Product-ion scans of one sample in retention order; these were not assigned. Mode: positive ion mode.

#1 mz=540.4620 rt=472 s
108.0810 25
109.0648 12
110.0602 13
110.0967 83
111.0807 44
120.0810 87
121.0650 99
121.1010 14
126.0912 216
138.0911 999
139.0751 189
144.1015 15
156.1016 722
174.1122 274
366.3754 10
378.3725 26
384.3824 34
486.4285 14
504.4456 54
522.4504 585
540.4644 312

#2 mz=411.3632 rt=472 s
107.0859 77
109.1014 195
111.1170 108
115.0392 61
119.0858 61
121.1010 99
123.1169 115
133.1012 77
135.1167 108
137.1324 83
145.1008 60
147.1167 97
149.1323 87
157.1008 134
159.1165 105
161.1321 75
171.1162 59
175.1116 70
191.1794 65
253.1947 68
393.3526 188
411.3630 999

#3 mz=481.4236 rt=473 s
105.0702 239
107.0858 346
109.1013 999
111.1170 359
119.0855 326
121.1014 338
123.0803 149
123.1169 400
133.1010 655
135.1168 259
137.0959 197
147.1164 488
149.1321 289
151.1112 245
161.1321 415
163.1479 276
165.1265 176
175.1478 267
183.1742 173
189.1629 136
245.2259 320
463.4140 135

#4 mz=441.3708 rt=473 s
107.0857 458
109.1013 875
119.0854 342
121.1011 607
123.1168 429
133.1010 381
135.1167 424
137.1323 355
147.1166 402
149.1321 363
161.1321 342
163.1479 311
189.1632 319
191.1792 340
203.1790 716
205.1583 379
217.1945 556
221.1898 447
245.2259 292
315.1552 334
423.3615 999
441.3703 366

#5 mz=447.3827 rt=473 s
105.0702 128
109.1012 267
121.1014 166
123.1168 197
131.0854 85
135.1168 160
145.1007 254
147.1169 229
149.1323 85
157.1009 310
159.1166 371
171.1165 85
173.1322 211
175.1113 213
175.1483 82
201.1638 84
211.1471 122
225.1636 140
239.1791 162
253.1944 211
393.3505 999
411.3630 359

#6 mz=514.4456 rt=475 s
107.0857 57
109.1014 399
121.1011 46
123.1168 275
127.1118 260
133.1010 49
135.1166 133
137.1323 103
149.1323 42
153.1274 123
155.1428 62
169.1220 939
173.1325 39
183.1378 48
187.1473 21
191.1433 34
209.1530 65
233.2261 34
243.2102 50
251.2369 46
261.2206 120
279.2312 999

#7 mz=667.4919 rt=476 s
107.0858 21
109.1014 30
119.0852 23
121.1011 26
123.1167 18
135.1169 21
149.1321 23
161.1319 19
163.1112 18
181.1218 18
227.1271 24
245.1377 78
283.2626 367
284.2659 250
285.2201 18
309.2783 293
310.2815 254
359.0276 20
369.2604 194
405.3503 68
423.3611 999
649.4972 20

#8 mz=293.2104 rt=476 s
105.0701 99
107.0857 117
109.1013 112
119.0854 116
121.1012 108
123.0805 107
125.0960 99
133.1010 144
135.1167 123
137.0960 110
145.1008 111
149.0231 260
149.0960 305
151.1115 999
159.1168 89
163.1116 377
165.1273 100
177.1271 201
179.1425 104
223.1322 345
275.2001 303
293.2101 466

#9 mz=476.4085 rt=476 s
105.0700 115
107.0857 997
109.1013 356
119.0859 113
121.1013 200
123.1169 187
125.0961 999
133.1011 116
135.1166 163
137.1324 97
143.1065 831
145.1012 91
147.1166 90
149.1324 124
159.1166 104
163.1478 147
167.1062 109
187.1484 116
205.1585 185
347.1761 170
423.3629 192
441.3716 213

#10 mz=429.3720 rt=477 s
107.0857 153
109.1014 260
121.1013 184
123.1168 153
127.0754 235
133.1010 171
135.1169 159
145.1011 160
147.1167 170
157.1009 284
159.1164 247
161.1324 133
171.1161 133
173.1323 142
175.1115 192
211.1477 150
229.1588 171
253.1946 203
271.2050 146
393.3507 750
411.3613 999
429.3714 527

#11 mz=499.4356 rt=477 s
107.0858 316
109.1014 961
111.1170 664
119.0856 493
121.1013 374
123.1168 478
133.1011 645
135.1166 323
137.0959 449
137.1325 307
147.1167 546
149.1323 394
151.1118 398
155.1065 270
155.1429 568
161.1323 528
163.1477 376
165.1272 271
175.1480 434
179.1428 294
245.2259 999
263.2364 600

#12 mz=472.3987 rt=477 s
109.1013 150
111.1169 82
113.0602 40
115.0754 87
123.1168 87
125.0597 999
125.1325 33
137.1322 43
143.0700 644
151.1478 16
277.2885 23
295.2993 37
447.3454 21
448.3474 12

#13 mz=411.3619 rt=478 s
107.0858 48
109.1014 120
119.0858 41
121.1013 76
123.1169 55
133.1012 77
135.1166 77
145.1013 56
147.1167 75
157.1010 84
159.1166 126
161.1326 48
171.1164 49
173.1326 51
185.1328 41
211.1481 50
213.1643 40
221.2260 48
253.1946 55
353.3183 40
393.3515 250
411.3614 999

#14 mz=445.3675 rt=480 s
105.0702 340
107.0857 216
109.1013 342
121.1011 211
123.1167 168
133.1012 189
135.1169 287
139.0752 275
145.1006 142
147.1164 174
149.1326 176
159.1171 163
161.1320 96
163.1477 93
171.1375 90
269.1894 88
359.0285 103
381.3512 458
391.3348 250
399.3611 183
409.3454 999
427.3576 382

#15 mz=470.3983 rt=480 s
109.1014 122
111.1170 137
123.1168 101
133.1011 90
145.1011 110
147.1165 95
159.1165 115
175.1115 252
189.1271 97
199.1479 99
203.1427 142
215.1429 93
217.1583 169
229.1583 173
253.1946 110
257.1893 160
271.2050 194
353.3199 125
357.3145 240
393.3508 271
411.3613 999
429.3719 409

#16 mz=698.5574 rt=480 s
109.1017 14
133.1012 11
135.1171 12
245.2243 10
250.2521 61
256.2631 40
262.2524 999
267.1203 65
268.1225 23
280.2626 126

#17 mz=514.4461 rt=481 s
101.0600 549
107.0857 315
109.1014 236
111.0805 79
113.0600 115
121.1012 471
123.1171 127
133.1012 139
135.1167 524
137.1322 149
149.1322 445
151.1115 275
151.1478 98
159.1166 506
163.1478 94
167.1423 164
177.1272 260
195.1378 367
233.2260 999
243.2101 301
261.2206 363
279.2311 308

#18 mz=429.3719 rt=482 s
109.1012 360
111.1170 304
119.0857 213
123.0806 220
123.1170 310
133.1010 300
145.1008 259
147.1166 216
157.1005 242
159.1169 356
175.1114 519
185.1325 268
189.1272 217
199.1483 290
217.1586 268
229.1593 286
253.1946 290
271.2057 292
353.3193 220
393.3509 455
411.3612 999
429.3739 340

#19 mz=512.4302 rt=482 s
101.0600 552
105.0701 168
107.0858 46
111.0808 27
113.0599 498
119.0855 90
121.1012 27
125.0596 72
129.0546 260
131.0853 34
133.1011 666
137.0959 28
139.0751 30
147.1166 304
149.0960 46
151.1116 216
157.1010 230
165.1272 195
175.1115 896
193.1221 999
211.1325 476
447.3480 40

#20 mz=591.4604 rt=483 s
107.0859 13
133.0862 18
133.1014 12
135.1178 13
159.1176 11
171.1390 10
181.0670 9
185.1552 10
195.0990 208
221.1143 68
235.1303 54
307.1877 91
317.2090 22
319.2265 14
335.2183 446
336.3377 10
337.2316 11
371.2208 10
405.3501 14
411.3617 101
573.4438 15
591.4609 999

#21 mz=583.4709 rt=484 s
107.0858 34
109.1011 38
123.1168 33
125.0962 28
133.1011 23
147.1165 30
149.1323 41
159.1168 59
161.1319 61
173.1324 42
175.1475 22
189.1633 27
201.1633 22
213.1632 25
217.1586 22
241.1942 24
255.2105 47
285.2211 41
327.2670 27
395.3666 161
405.3509 90
423.3612 999

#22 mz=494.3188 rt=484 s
127.1123 12
147.1166 13
253.0419 411
309.1044 906
327.1145 14
328.2567 17
365.1669 999
383.1771 17
421.2291 53
447.3452 17

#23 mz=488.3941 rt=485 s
109.1014 186
127.1117 841
327.2524 999

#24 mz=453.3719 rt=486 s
107.0857 108
109.1014 371
121.1013 135
123.1169 379
135.1167 124
137.1323 999
149.1323 133
173.1323 144
175.1479 184
179.1792 110
187.1478 165
189.1635 107
199.1478 111
201.1635 198
203.1791 334
213.1635 258
215.1791 281
241.1946 176
243.2102 314
255.2101 194
269.2257 138
393.3507 529

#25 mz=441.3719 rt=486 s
107.0857 366
109.1014 696
119.0855 231
121.1012 627
123.1168 527
133.1011 385
135.1167 456
137.1323 404
147.1166 225
149.1323 346
151.1116 145
161.1322 227
163.1480 165
175.1479 258
189.1633 198
217.1946 149
231.2101 231
245.2258 389
257.2257 324
271.2414 358
303.2312 275
441.3719 999

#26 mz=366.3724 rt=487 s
100.0760 479
107.0859 416
109.1014 767
111.0808 456
111.1171 863
114.0916 554
121.1014 674
123.1169 491
125.0960 435
125.1323 389
128.1071 289
135.1167 999
139.1115 320
142.1227 356
149.1321 714
153.1272 125
163.1476 424
177.1639 333
191.1791 254
331.3354 693
349.3458 522
366.3724 721

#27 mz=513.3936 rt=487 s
107.0858 60
109.1014 83
119.0856 90
121.1014 79
123.1172 54
133.1013 99
135.1168 84
147.1169 78
149.1321 47
161.1325 62
163.1481 58
175.1474 63
177.1637 56
189.1635 466
191.1792 510
201.1634 112
203.1792 999
217.1951 74
231.2104 76
263.2010 68
393.3495 85
513.3950 58

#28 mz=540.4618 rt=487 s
105.0702 31
107.0859 46
109.0650 312
109.1014 33
111.0443 55
119.0857 89
121.1013 96
127.0754 38
133.1013 31
135.1167 61
139.0751 107
145.1009 225
151.0751 999
155.1065 39
161.1318 50
163.1115 367
175.0751 56
179.1429 62
181.1218 76
193.0855 65
203.1429 45
221.1531 92

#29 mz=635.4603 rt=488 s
109.1013 14
195.0990 16
211.0937 999
617.4531 999
635.4648 206

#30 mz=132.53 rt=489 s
100.0144 61
100.9569 34
101.0118 71
105.0701 51
107.0125 15
112.0180 16
115.9641 106
116.9733 11
117.9597 999
118.9677 234
121.9663 11

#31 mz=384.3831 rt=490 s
100.0761 389
107.0858 338
109.1014 550
111.0808 386
111.1170 999
114.0917 343
121.1013 523
123.1170 287
125.0962 321
125.1328 271
128.1070 228
135.1167 555
139.1115 169
142.1228 148
149.1325 476
163.1480 257
177.1633 82
324.3620 90
331.3354 224
349.3452 235
366.3721 623
384.3815 156

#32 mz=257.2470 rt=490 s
101.0601 95
103.0757 853
107.0860 88
109.1014 999
111.0810 53
117.0912 290
121.1016 104
123.1168 297
125.0957 45
131.1066 226
135.1169 91
149.1322 64
153.1274 51
159.1373 63
163.1476 57
183.1746 344
201.1842 597
219.2110 50
233.9010 76
257.2471 231

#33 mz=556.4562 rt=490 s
101.0600 151
107.0858 50
109.1014 60
111.0807 25
119.0856 47
121.1010 48
125.0598 30
129.0545 129
131.0855 44
139.0746 46
145.1007 56
149.0960 205
163.1115 165
167.1065 562
173.0958 43
179.1063 26
181.1223 43
191.1063 342
197.1171 33
209.1169 999
227.1276 69
521.4216 60

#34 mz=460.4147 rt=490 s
105.0701 261
107.0858 687
109.1014 999
119.0858 282
121.1014 681
123.1172 440
125.0962 205
127.1120 174
133.1013 334
135.1167 549
137.1320 243
143.1063 176
145.1008 268
147.1166 509
149.1325 551
159.1166 222
161.1323 285
163.1478 261
175.1482 250
189.1633 212
199.1688 329
203.1790 223

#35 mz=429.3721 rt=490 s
107.0859 107
109.1015 274
111.1172 86
119.0853 69
121.1008 51
123.1170 200
133.1011 121
135.1168 255
147.1166 132
159.1170 129
163.1123 56
175.1121 232
185.1326 91
189.1640 73
229.1588 61
239.1796 72
257.1911 72
259.2427 57
393.3513 357
411.3622 530
425.0711 59
429.3718 999

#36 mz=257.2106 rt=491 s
101.0599 15
103.0756 185
109.1014 479
111.0807 10
111.1174 9
117.0913 75
121.1014 13
123.1168 118
139.1113 8
146.8115 9
165.1636 33
183.1742 224
201.1848 289
219.1964 14
233.8995 15
257.2107 999

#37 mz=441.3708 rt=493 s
107.0858 344
109.1013 561
119.0857 252
121.1013 607
123.1168 409
133.1010 290
135.1168 449
137.1327 336
147.1171 227
149.1324 268
161.1319 239
163.1480 176
175.1482 275
189.1636 162
191.1789 151
231.2099 158
245.2260 360
257.2257 288
271.2418 277
303.2317 227
423.3604 131
441.3719 999

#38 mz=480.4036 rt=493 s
107.0859 84
109.1018 57
111.0441 412
119.0853 47
121.1010 50
133.1011 225
135.0800 56
137.0597 83
139.0753 287
149.0955 55
161.0959 312
165.0546 46
165.0906 42
177.0908 999
179.0697 86
179.1069 54
181.0860 44
399.3600 163
403.3564 204
417.3738 75
427.3561 153
445.3665 448

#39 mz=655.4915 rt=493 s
109.1009 16
121.1010 18
133.0858 27
163.1454 14
212.8657 15
260.1484 16
301.2122 67
319.2249 129
337.2711 59
359.2535 20
375.2484 157
397.3428 56
411.3616 879
448.1160 17
609.2281 15
655.4862 999

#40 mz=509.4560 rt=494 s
105.0700 337
107.0860 377
109.1013 999
111.0807 250
111.1171 545
119.0856 455
121.1012 412
123.0805 237
123.1168 682
133.1010 722
135.1167 302
137.0961 241
137.1321 366
147.1166 580
149.1322 297
151.1116 270
161.1322 478
163.1484 293
165.1275 213
175.1480 432
189.1632 201
245.2259 416

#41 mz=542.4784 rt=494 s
107.0854 28
109.1014 366
119.0856 53
121.1012 49
123.1168 272
127.1117 283
133.1009 49
135.1168 145
137.0963 41
137.1324 91
147.1166 63
153.1273 99
155.1427 54
161.1326 28
169.1221 999
173.1322 55
183.1385 39
209.1532 63
226.2152 56
227.2003 62
261.2203 107
279.2314 893

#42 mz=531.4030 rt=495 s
110.8461 22
111.0311 30
128.9918 23
141.1270 36
219.0977 33
227.2004 151
233.0913 40
233.1144 999
268.2107 24
355.2854 30
356.2870 51
464.2690 26

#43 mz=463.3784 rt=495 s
107.0859 88
109.1014 95
111.1170 43
137.0595 136
139.0752 263
149.0589 42
151.0753 96
165.0545 137
165.0905 150
167.0701 170
177.0906 999
179.0701 226
181.0850 43
193.0851 44
203.1062 55
203.1446 65
399.3582 186
403.3553 203
417.3717 189
427.3559 44
445.3654 294
463.3727 231

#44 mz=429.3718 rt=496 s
105.0701 74
107.0856 169
109.1013 228
121.1013 180
123.1166 94
133.1013 58
145.1006 67
147.1164 63
149.0961 79
159.1169 79
163.1114 96
165.0907 999
177.1262 57
185.1531 447
189.1270 59
201.1638 81
204.1310 87
205.1215 81
257.1896 60
393.3499 92
411.3620 346
429.3705 923

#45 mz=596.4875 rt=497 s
109.1014 64
111.0806 58
125.0961 152
133.1011 132
135.0805 68
139.0754 99
139.1115 79
145.1012 77
149.0959 207
151.0753 129
151.1114 243
153.0908 236
165.0907 130
167.1064 551
169.0857 113
177.0909 109
183.1014 330
195.1013 999
213.1118 91
241.1572 60
259.1689 118
277.1795 169

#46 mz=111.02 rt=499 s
101.9480 207
102.9563 999

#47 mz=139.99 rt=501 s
116.9720 999
122.0713 166
123.0914 27
126.9672 13
139.9879 23

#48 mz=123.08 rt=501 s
110.2362 22
123.0797 999

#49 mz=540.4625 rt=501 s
101.0600 488
105.0701 143
107.0857 46
113.0599 434
119.0856 101
121.1010 45
125.0597 75
129.0546 220
133.1012 675
147.1166 301
151.1115 186
157.1010 208
165.1273 173
175.1115 876
193.1221 999
211.1327 491
227.2001 74
238.2526 102
250.2524 376
264.2680 69
268.2632 48
447.3441 44

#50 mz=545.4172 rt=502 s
104.1226 14
161.1324 14
227.2003 67
233.1144 999
234.1178 616
241.2164 18
261.1461 21
262.1480 15
281.2450 14
324.6569 15
463.1584 17

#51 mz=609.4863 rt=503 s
109.1015 17
121.1010 12
123.1172 20
149.0950 11
149.1322 38
159.1160 12
161.1328 14
163.1479 11
187.1328 16
189.1637 15
191.1791 16
201.1636 12
205.1578 10
241.1944 11
259.2067 15
267.2102 12
273.2226 12
285.2194 41
405.3516 113
423.3615 999
578.2187 10

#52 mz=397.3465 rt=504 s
107.0856 28
109.1014 50
111.1170 24
121.1013 36
123.1168 28
133.1007 15
135.1166 57
145.1013 16
147.0802 14
147.1168 15
149.0963 28
149.1324 49
161.0959 66
163.1115 36
163.1480 102
175.1116 56
177.1635 65
191.1789 30
261.2573 154
339.3034 14
379.3380 19
397.3458 999

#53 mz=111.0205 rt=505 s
102.9564 999
106.0154 486

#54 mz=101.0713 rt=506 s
101.0349 382
101.0714 999
101.0792 144
101.1077 275

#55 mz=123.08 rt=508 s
108.0562 24
123.0795 999

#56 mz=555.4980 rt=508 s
107.0858 392
109.1014 817
111.1170 688
119.0856 308
121.1013 467
123.1169 783
133.1011 690
135.1168 388
137.1323 264
141.1273 999
147.1167 525
149.1322 404
161.1323 617
163.1479 307
165.1272 294
175.1479 377
179.1430 285
189.1637 272
245.2259 997
253.2520 367
263.2365 580
281.2472 291

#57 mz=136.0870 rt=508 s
106.1280 12
109.0110 32
109.0762 264
118.0657 14
119.0601 54
121.0638 20
136.0868 999

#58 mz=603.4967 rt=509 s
178.1896 6
186.1473 7
227.2015 41
291.1602 11
291.1937 27
303.2316 8
319.1876 210
319.2236 13
321.2394 354
413.3805 8
435.9571 9
557.5035 41
603.4980 999

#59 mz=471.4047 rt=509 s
107.0342 42
113.1332 43
117.0184 67
135.0289 999
198.8025 44
207.1013 247
247.1325 61

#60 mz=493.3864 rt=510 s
104.9965 10
109.1011 27
111.0805 16
113.8770 11
117.9781 11
121.1007 13
135.1168 18
159.1166 12
244.7844 12
269.1349 171
300.7699 13
381.2606 852
493.3856 999

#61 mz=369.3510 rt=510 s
105.0700 160
107.0858 215
109.1015 577
119.0856 150
121.1014 231
123.1171 278
133.1011 234
135.1167 645
147.1167 977
149.1323 436
161.1323 999
163.1480 193
175.1479 421
189.1637 280
203.1789 195
215.1787 329
217.1950 132
243.2102 197
257.2261 155
259.2421 202
287.2727 192
369.3505 988

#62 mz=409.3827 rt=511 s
107.0859 386
109.1014 999
119.0857 293
121.1012 568
123.1168 636
133.1011 270
135.1168 483
137.1324 395
147.1166 295
149.1323 550
159.1164 205
161.1322 384
163.1478 340
175.1480 356
189.1637 456
191.1790 290
203.1794 324
217.1946 274
229.1944 293
231.2102 418
368.3886 412
409.3843 703

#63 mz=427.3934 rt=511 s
107.0857 423
109.1015 999
119.0853 271
121.1012 636
123.1169 650
133.1012 256
135.1168 623
137.1324 477
147.1167 367
149.1324 541
161.1322 378
163.1479 410
175.1478 290
177.1633 277
189.1635 251
191.1791 200
203.1789 251
215.1798 286
229.1947 487
231.2101 176
409.3831 548
427.3977 246

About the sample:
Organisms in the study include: Homo sapiens, Felis catus
Mass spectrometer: qExactive
Study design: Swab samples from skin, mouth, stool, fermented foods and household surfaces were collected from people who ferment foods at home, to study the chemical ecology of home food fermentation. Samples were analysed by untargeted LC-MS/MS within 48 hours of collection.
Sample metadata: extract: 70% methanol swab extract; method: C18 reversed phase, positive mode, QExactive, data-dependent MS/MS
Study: Fermentation Festival Samples GNPS
Keywords: Fermentation
